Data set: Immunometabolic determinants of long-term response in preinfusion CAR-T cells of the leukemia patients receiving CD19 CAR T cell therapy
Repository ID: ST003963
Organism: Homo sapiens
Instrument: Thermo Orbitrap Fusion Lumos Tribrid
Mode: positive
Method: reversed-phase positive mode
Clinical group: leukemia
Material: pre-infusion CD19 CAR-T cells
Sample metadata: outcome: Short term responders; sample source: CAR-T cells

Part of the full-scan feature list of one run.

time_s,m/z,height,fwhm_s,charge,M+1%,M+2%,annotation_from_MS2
3,268.2455,5.6e6,50,1,19,2,
4,131.1178,1.9e6,2,-,-,-,
4,113.1072,1.7e6,6,1,7,-,
5,167.0554,2.0e6,29,-,-,-,
6,149.0449,3.0e6,26,-,-,-,
6,131.1178,2.3e6,4,-,-,-,
8,113.9636,4.5e6,2,-,-,-,
10,118.0862,1.8e6,6,-,-,-,
11,131.1178,2.6e6,5,-,-,-,
11,124.0523,1.7e6,8,-,-,-,
14,199.1693,2.0e6,48,-,-,-,C12H23O2+
15,143.0815,1.9e6,49,-,-,-,C6H11N2O2+
16,118.0862,1.8e6,7,-,-,-,
20,159.1128,1.9e6,49,-,-,-,
20,124.0523,1.9e6,8,-,-,-,
22,136.0617,8.0e6,49,1,6,-,
22,131.1178,2.7e6,32,1,7,-,
22,118.0862,1.8e6,7,-,-,-,
30,118.0862,1.8e6,8,-,-,-,
30,113.9636,1.6e6,8,-,-,-,
32,124.0523,2.2e6,12,-,-,-,
34,124.0523,1.9e6,2,-,-,-,
38,124.0523,2.4e6,16,1,6,27,
39,123.0553,2.1e6,40,-,-,-,
41,371.1013,5.2e7,51,-,-,-,
41,373.0985,9.9e6,51,-,-,-,
41,445.1201,2.0e6,50,-,-,-,
43,372.1018,1.8e7,50,-,-,-,
43,374.0988,2.2e6,50,-,-,-,
43,118.0862,1.8e6,9,-,-,-,
45,245.2296,1.5e6,41,-,-,-,
45,132.9981,4.2e6,3,1,2,13,
46,112.0060,2.0e6,3,-,-,-,
47,131.1178,2.2e6,2,-,-,-,
48,151.0353,7.7e6,4,1,3,16,
48,216.9506,2.0e6,6,-,-,-,
48,200.9730,1.9e6,6,-,-,-,
48,218.9837,1.8e6,6,-,-,-,
48,128.0192,3.9e7,6,1,3,15,
48,110.0086,2.0e7,6,1,3,15,
48,129.0200,5.1e6,6,1,9,5,
48,111.0094,2.7e6,6,1,7,4,
48,146.0299,1.8e6,6,1,11,14,
49,105.0033,7.4e6,6,1,1,2,
49,125.9863,5.8e6,6,-,-,-,
49,132.9981,4.6e6,5,1,15,17,
49,102.9703,2.7e6,6,-,-,-,
49,143.9969,2.1e6,6,-,-,-,
49,156.0142,1.7e6,6,1,12,17,
50,123.0553,1.8e6,5,-,-,-,
51,220.9346,2.3e6,3,-,-,-,
52,272.9445,6.5e6,3,1,15,13,
52,408.9194,4.9e6,3,1,18,14,
52,288.9220,4.1e6,3,-,-,-,
52,544.8944,3.9e6,3,1,20,16,
52,680.8692,3.8e6,3,1,29,-,
52,612.8817,3.7e6,3,1,23,15,
52,340.9319,3.5e6,3,1,16,14,
52,204.9569,3.1e6,3,-,-,-,
52,476.9068,3.0e6,3,1,22,-,
52,424.8968,2.5e6,3,-,-,-,
52,696.8463,1.9e6,3,-,-,-,
52,356.9093,1.9e6,3,-,-,-,
52,560.8714,1.8e6,3,-,-,-,
52,764.8338,1.8e6,3,-,-,-,
52,628.8587,1.7e6,3,-,-,-,
52,492.8841,1.7e6,3,-,-,-,
52,140.0681,1.5e6,5,-,-,-,
52,748.8567,3.6e6,3,1,21,-,
52,816.8441,3.5e6,3,1,26,20,
52,884.8310,3.3e6,3,1,33,18,
52,952.8183,2.2e6,3,1,28,-,
52,759.8540,1.8e6,3,-,-,-,
52,1020.8062,1.7e6,3,-,-,-,
52,832.8209,1.7e6,3,-,-,-,
52,793.8477,1.7e6,3,1,49,-,
52,929.8225,1.6e6,4,1,38,-,
52,900.8079,1.6e6,3,-,-,-,
52,691.8666,1.5e6,3,-,-,-,
52,725.8602,1.5e6,2,1,50,-,
53,997.8095,1.9e6,4,1,33,-,
54,1065.7961,1.6e6,3,-,-,-,
54,567.3907,1.5e6,2,-,-,-,
55,702.8639,1.0e8,3,1,11,3,
55,838.8382,9.0e7,3,1,13,5,
55,770.8510,8.9e7,3,1,13,4,
55,906.8258,6.0e7,3,1,15,5,
55,974.8130,4.2e7,3,1,15,4,
55,1042.8003,2.9e7,3,1,16,3,
55,736.8577,2.6e7,3,1,11,-,
55,668.8703,2.5e7,3,1,12,-,
55,804.8449,2.3e7,3,1,13,-,
55,872.8320,2.2e7,3,1,12,-,
55,940.8192,1.9e7,3,-,-,-,
55,1110.7872,1.9e7,3,1,16,-,
55,600.8828,1.6e7,4,1,10,-,
55,1008.8063,1.6e7,3,1,18,-,
55,1076.7934,1.4e7,3,1,16,-,
55,744.8455,1.3e7,3,1,21,-,
55,676.8575,1.2e7,3,1,18,-,
55,1178.7742,1.2e7,3,1,25,-,
55,778.8382,1.2e7,3,-,-,-,
55,846.8253,1.2e7,2,-,-,-,
55,710.8509,1.1e7,3,1,21,-,
55,812.8321,1.1e7,3,1,23,-,
55,1144.7796,1.1e7,3,-,-,-,
55,880.8198,1.1e7,2,1,20,-,
55,786.8253,1.1e7,3,1,15,-,
55,642.8633,9.6e6,3,1,14,-,
55,914.8128,8.6e6,3,1,27,-,
55,1246.7618,8.6e6,3,1,22,-,
55,1212.7674,8.3e6,3,1,19,-,
55,948.8070,7.4e6,3,-,-,-,
55,703.3655,7.0e6,3,-,-,-,
55,941.3211,7.0e6,3,-,-,-,
55,839.3400,6.6e6,3,-,-,-,
55,1280.7543,6.6e6,3,-,-,-,
55,1314.7488,6.6e6,3,1,25,-,
55,805.3468,6.5e6,3,-,-,-,
55,873.3339,6.4e6,3,-,-,-,
55,982.7999,6.4e6,3,1,23,-,
55,1016.7941,6.2e6,3,1,23,-,
55,1009.3083,6.0e6,3,-,-,-,
55,771.3530,6.0e6,3,-,-,-,
55,1043.3018,6.0e6,3,2,79,-,
55,737.3594,5.9e6,3,2,48,-,
55,907.3273,5.8e6,3,2,161,-,
55,669.3720,5.7e6,3,2,51,-,
55,1050.7869,5.7e6,3,-,-,-,
55,975.3147,5.6e6,3,2,114,-,
55,1084.7810,5.3e6,3,-,-,-,
55,635.3783,5.0e6,3,-,-,-,
55,1077.2955,4.7e6,3,-,-,-,
55,1118.7736,4.2e6,3,-,-,-,
55,1152.7682,4.1e6,3,1,33,-,
55,1348.7413,4.0e6,3,1,30,-,
55,1020.1376,3.7e6,2,-,-,-,
55,1111.2887,3.6e6,3,2,82,-,
55,1179.2758,3.6e6,3,2,84,-,
55,1288.7422,3.5e6,2,-,-,-,
55,1382.7357,3.5e6,3,1,34,-,
55,1220.7553,3.3e6,3,1,27,-,
55,813.3340,3.2e6,3,2,78,-,
55,752.8316,3.2e6,3,-,-,-,
55,1048.1251,3.2e6,2,-,-,-,
55,847.3273,3.1e6,3,-,-,-,
55,779.3399,3.1e6,3,-,-,-,
55,1065.4624,3.1e6,2,-,-,-,
55,1088.1242,2.9e6,2,-,-,-,
55,711.3526,2.9e6,3,2,80,-,
55,684.8443,2.9e6,2,-,-,-,
55,915.3147,2.8e6,3,2,80,-,
55,1145.2821,2.8e6,3,-,-,-,
55,1416.7275,2.8e6,2,-,-,-,
55,1247.2637,2.8e6,3,-,-,-,
55,820.8192,2.7e6,3,-,-,-,
55,1213.2697,2.7e6,3,-,-,-,
55,1126.7608,2.7e6,3,-,-,-,
55,1450.7236,2.6e6,2,-,-,-,
55,983.3014,2.6e6,3,-,-,-,
55,888.8063,2.5e6,2,-,-,-,
55,881.3209,2.4e6,3,2,91,-,
55,952.1512,2.4e6,3,-,-,-,
55,949.3080,2.3e6,3,-,-,-,
55,1116.1119,2.3e6,2,-,-,-,
55,1002.8001,2.2e6,2,-,-,-,
55,1161.4362,2.2e6,2,-,-,-,
55,1070.7873,2.2e6,2,-,-,-,
55,1201.4377,2.2e6,2,-,-,-,
55,1390.7226,2.2e6,2,-,-,-,
55,1133.4496,2.0e6,2,-,-,-,
55,1315.2501,2.0e6,2,2,82,-,
55,1322.7346,2.0e6,2,-,-,-,
55,980.1384,2.0e6,2,-,-,-,
55,1093.7809,2.0e6,2,-,-,-,
55,1071.1217,1.9e6,2,-,-,-,
55,1076.1118,1.9e6,2,-,-,-,
55,956.7938,1.9e6,3,-,-,-,
55,1229.4246,1.9e6,2,-,-,-,
55,1194.7495,1.9e6,2,-,-,-,
55,1484.7148,1.8e6,2,-,-,-,
55,1144.0996,1.8e6,2,-,-,-,
55,1206.7616,1.8e6,2,-,-,-,
55,1020.4717,1.8e6,3,-,-,-,
55,1161.7697,1.7e6,2,-,-,-,
55,1139.1092,1.7e6,2,-,-,-,
55,1051.2889,1.7e6,2,-,-,-,
55,1119.2764,1.7e6,2,-,-,-,
55,1003.1338,1.6e6,2,-,-,-,
55,1133.7843,1.6e6,3,-,-,-,
55,1262.7365,1.6e6,2,-,-,-,
55,1111.1213,1.6e6,2,-,-,-,
55,1383.2365,1.6e6,2,-,-,-,
55,1048.4594,1.6e6,2,-,-,-,
55,1360.0742,1.5e6,2,-,-,-,
55,540.8891,1.5e6,4,-,-,-,
55,1189.4242,1.5e6,2,-,-,-,
55,1088.4594,1.5e6,3,-,-,-,
55,1224.0999,1.5e6,2,-,-,-,
55,226.9516,2.3e8,5,1,3,1,
55,430.9139,1.1e8,5,1,6,3,
55,634.8763,8.0e7,3,1,11,3,
55,566.8888,7.3e7,4,1,9,3,
55,498.9015,7.2e7,4,1,8,3,
55,362.9265,6.7e7,5,1,6,2,
55,158.9640,3.7e7,5,-,-,-,
55,242.9255,2.0e7,5,-,-,-,
55,294.9390,1.7e7,5,-,-,-,
55,446.8879,1.3e7,4,-,-,-,
55,718.8378,1.1e7,3,1,17,-,
55,854.8123,9.4e6,3,1,21,-,
55,378.9004,9.3e6,4,-,-,-,
55,650.8504,8.9e6,3,1,11,-,
55,514.8753,8.4e6,4,-,-,-,
55,922.7998,8.0e6,3,-,-,-,
55,582.8630,8.0e6,4,-,-,-,
55,608.8715,7.4e6,3,-,-,-,
55,990.7869,5.3e6,3,-,-,-,
55,745.3467,3.9e6,2,2,71,-,
55,601.3846,3.7e6,3,2,43,-,
55,1058.7745,3.6e6,3,-,-,-,
55,310.9131,3.5e6,5,-,-,-,
55,677.3588,2.8e6,3,2,81,-,
55,1356.7297,2.3e6,3,-,-,-,
55,643.3651,2.3e6,2,2,61,-,
55,574.8758,2.2e6,3,-,-,-,
55,174.9380,1.7e6,5,-,-,-,
55,244.9236,1.5e6,4,-,-,-,
56,594.8368,2.3e7,2,-,-,-,
56,730.8114,2.3e7,2,-,-,-,
56,178.2836,4.4e6,2,-,-,-,
56,901.8113,2.5e6,2,-,-,-,
56,799.8319,2.5e6,2,-,-,-,
56,969.7991,2.4e6,2,-,-,-,
56,935.8048,2.1e6,2,-,-,-,
56,867.8184,1.9e6,3,-,-,-,
56,221.1513,1.7e6,7,-,-,-,
56,624.8474,2.4e7,2,-,-,-,
56,692.8349,2.4e7,2,-,-,-,
56,760.8220,2.2e7,2,-,-,-,
56,322.8869,2.1e7,2,-,-,-,
56,556.8600,2.1e7,2,-,-,-,
56,393.0834,2.0e7,7,1,27,17,
56,828.8095,1.7e7,2,-,-,-,
56,526.8493,1.6e7,2,-,-,-,
56,300.9050,1.6e7,2,-,-,-,
56,436.8798,1.5e7,2,-,-,-,
56,504.8675,1.4e7,2,-,-,-,
56,254.8994,1.3e7,2,-,-,-,
56,232.9175,1.3e7,3,-,-,-,
56,896.7967,1.0e7,2,-,-,-,
56,458.8618,9.8e6,2,-,-,-,
56,368.8924,7.9e6,2,-,-,-,
56,390.8744,7.8e6,2,-,-,-,
56,964.7837,6.7e6,2,-,-,-,
56,663.8563,4.7e6,2,-,-,-,
56,186.9120,3.9e6,3,-,-,-,
56,629.8623,3.5e6,2,-,-,-,
56,595.8682,2.7e6,2,-,-,-,
56,467.1021,2.1e6,6,-,-,-,
57,216.9227,5.5e7,2,-,-,-,
57,420.8852,3.1e7,2,-,-,-,
57,261.0880,2.5e7,2,-,-,-,
57,488.8726,2.3e7,2,-,-,-,
57,352.8976,1.9e7,2,-,-,-,
57,283.0699,1.9e7,2,1,8,-,
57,218.9197,1.8e7,2,-,-,-,
57,232.8968,8.6e6,2,-,-,-,
57,299.0439,3.2e6,2,-,-,-,
57,426.8302,3.2e6,2,-,-,-,
57,277.0619,1.9e6,2,-,-,-,
57,244.8706,5.1e6,2,-,-,-,
57,175.1190,3.9e6,3,-,-,-,
57,304.8263,2.7e6,2,-,-,-,
57,246.8676,1.6e6,3,-,-,-,
57,207.9721,1.5e6,3,-,-,-,
58,164.9299,5.0e7,4,-,-,-,
58,239.1061,1.2e7,2,-,-,-,4-(2-Hydroxyethyl)-1-piperazineethanesulfonic acid; C8H18N2O4S [M+H]+
58,203.0525,1.2e7,3,-,-,-,
58,222.8887,1.1e7,3,-,-,-,
58,206.8938,9.9e6,2,-,-,-,
58,208.8909,6.5e6,2,-,-,-,
58,180.9040,6.0e6,4,-,-,-,
58,302.8293,5.1e6,2,-,-,-,
58,224.8858,3.9e6,3,-,-,-,
58,324.8084,3.8e6,2,-,-,-,
58,206.0552,2.9e6,2,-,-,-,
58,342.8001,2.4e6,2,-,-,-,
58,422.7881,1.9e6,3,-,-,-,
58,364.8295,1.6e6,3,-,-,-,
58,341.0286,1.6e6,2,-,-,-,
58,142.9481,1.9e7,6,-,-,-,
58,256.8208,1.3e7,2,-,-,-,
58,280.8473,1.0e7,3,-,-,-,
58,254.8238,9.4e6,2,-,-,-,
58,398.7616,7.4e6,2,-,-,-,
58,372.7381,6.7e6,2,-,-,-,
58,340.8030,6.6e6,2,-,-,-,
58,338.8060,6.6e6,2,-,-,-,
58,258.8179,6.2e6,2,-,-,-,
58,396.7645,6.1e6,2,-,-,-,
58,282.8443,5.8e6,2,-,-,-,
58,314.7796,5.7e6,2,-,-,-,
58,316.7766,4.1e6,2,-,-,-,
58,312.7826,3.5e6,2,-,-,-,
58,370.7412,2.8e6,2,-,-,-,
58,480.7469,2.5e6,2,-,-,-,
58,169.9858,2.0e6,3,-,-,-,
58,296.8214,2.0e6,2,-,-,-,
58,238.8627,1.9e6,2,-,-,-,
59,184.0734,4.2e6,3,-,-,-,
59,342.8475,3.7e6,3,-,-,-,
59,400.8061,1.7e6,3,-,-,-,
60,284.8889,2.9e6,6,-,-,-,
60,320.8657,2.1e6,3,-,-,-,
60,262.9069,8.0e6,5,-,-,-,
60,104.1070,2.8e6,4,-,-,-,
60,404.8477,2.4e6,3,-,-,-,
60,130.0498,2.2e6,3,-,-,-,
60,124.0523,1.9e6,3,-,-,-,
61,382.8657,5.9e6,6,-,-,-,
61,502.8247,2.8e6,6,-,-,-,
61,742.7421,1.6e6,3,-,-,-,
61,148.0605,5.8e6,3,1,6,-,glutamic acid; C5H9NO4 [M+H]+
61,622.7834,2.5e6,3,-,-,-,
61,131.1178,1.6e6,5,-,-,-,
62,205.0682,6.2e6,4,1,7,-,
62,403.0823,5.4e6,5,1,14,3,
62,523.0411,3.2e6,4,1,13,6,
62,501.0594,3.1e6,3,1,15,5,
62,642.9999,2.1e6,5,1,16,-,
62,258.1101,1.5e6,4,-,-,-,
62,381.1003,3.9e7,4,1,14,3,Lactobionic acid; C12H22O12 [M+Na]+
62,397.0742,1.8e6,4,1,15,-,
63,118.0862,5.4e6,5,1,5,-,
64,123.0553,2.0e6,10,-,-,-,
64,131.1178,1.7e6,5,-,-,-,
68,132.0767,2.2e6,4,-,-,-,C4H10N3O2+
69,116.0705,1.2e7,3,1,5,-,C5H10NO2+
70,131.1178,1.8e6,4,-,-,-,
72,134.0270,1.9e6,2,-,-,-,Thiazolidine-4-carboxylic acid; C4H7NO2S [M+H]+
73,324.0592,3.5e6,3,1,10,-,
73,346.0412,1.6e6,3,1,15,-,
73,365.1056,7.1e7,3,1,14,3,
73,360.1503,5.4e6,3,1,13,3,
73,381.0793,3.7e6,3,1,12,6,
73,485.0643,2.9e6,4,1,14,5,
73,124.0523,2.3e6,4,-,-,-,
73,123.0553,2.3e6,15,-,-,-,
73,423.0643,1.5e6,3,1,15,27,
74,242.1153,2.1e6,3,1,9,-,C8H21NO5P+
75,131.1178,1.9e6,6,-,-,-,
77,124.0523,2.0e6,3,-,-,-,
80,131.1178,2.0e6,6,-,-,-,
82,124.0523,2.4e6,9,-,-,-,
86,347.0252,3.8e6,4,1,9,-,
86,325.0433,3.5e6,4,1,10,-,
86,131.1178,2.1e6,4,1,10,-,
87,123.0553,1.9e6,4,-,-,-,C6H7N2O+
88,124.0524,2.3e6,14,-,-,-,
89,131.1178,2.3e6,5,-,-,-,
89,191.0485,1.7e6,4,1,8,-,C6H11N2O3S+
90,126.1364,2.8e8,4,1,6,1,
90,125.1305,4.9e6,4,-,-,-,
90,148.1184,3.1e6,4,1,7,-,
91,118.0862,4.3e6,4,1,6,-,
92,370.0525,7.0e6,4,1,10,2,adenosine 5'-monophosphate; C10H14N5O7P [M+Na]+
93,348.0705,1.3e8,3,1,11,2,
93,136.0617,8.9e6,163,1,5,-,C5H6N5+
93,695.1335,3.3e6,3,1,22,-,C20H29N10O14P2+
93,192.1595,1.1e7,3,1,9,-,Triisopropanolamine; C9H21NO3 [M+H]+
93,139.0501,5.6e6,3,1,6,-,Urocanic acid; C6H6N2O2 [M+H]+
93,157.0971,3.4e6,3,1,8,-,
93,204.1229,3.2e6,3,1,12,-,
94,308.0913,2.3e7,3,1,10,4,
94,364.0655,6.7e6,4,1,12,3,
94,330.0731,2.7e6,3,1,10,5,
95,137.0457,8.8e6,4,1,5,-,C5H5N4O+
95,159.0277,1.6e6,4,-,-,-,
95,118.0862,1.5e6,6,-,-,-,
95,150.0584,1.5e6,3,-,-,-,
97,123.0553,4.6e6,36,1,7,-,C6H7N2O+
97,131.1178,2.0e6,3,-,-,-,
99,268.2455,4.8e6,111,1,17,-,
99,141.9586,2.1e6,33,-,-,-,
103,219.0413,2.2e7,6,1,6,2,
104,214.0860,7.8e6,6,1,7,2,
104,446.0231,1.6e6,5,-,-,-,
108,131.1178,2.2e6,15,-,-,-,
116,131.1178,2.2e6,6,-,-,-,
117,308.0912,5.4e6,6,1,12,5,
117,118.0862,2.0e6,23,-,-,-,
120,121.0396,2.2e6,2,-,-,-,
121,131.1178,2.1e6,7,-,-,-,
121,137.0457,3.6e6,7,1,5,-,
121,139.0501,2.2e6,5,1,7,-,
122,124.0523,2.7e6,37,-,-,-,
122,121.0396,2.2e6,4,1,7,-,
123,445.1201,2.2e6,182,-,-,-,
126,219.0413,1.4e7,6,1,7,2,
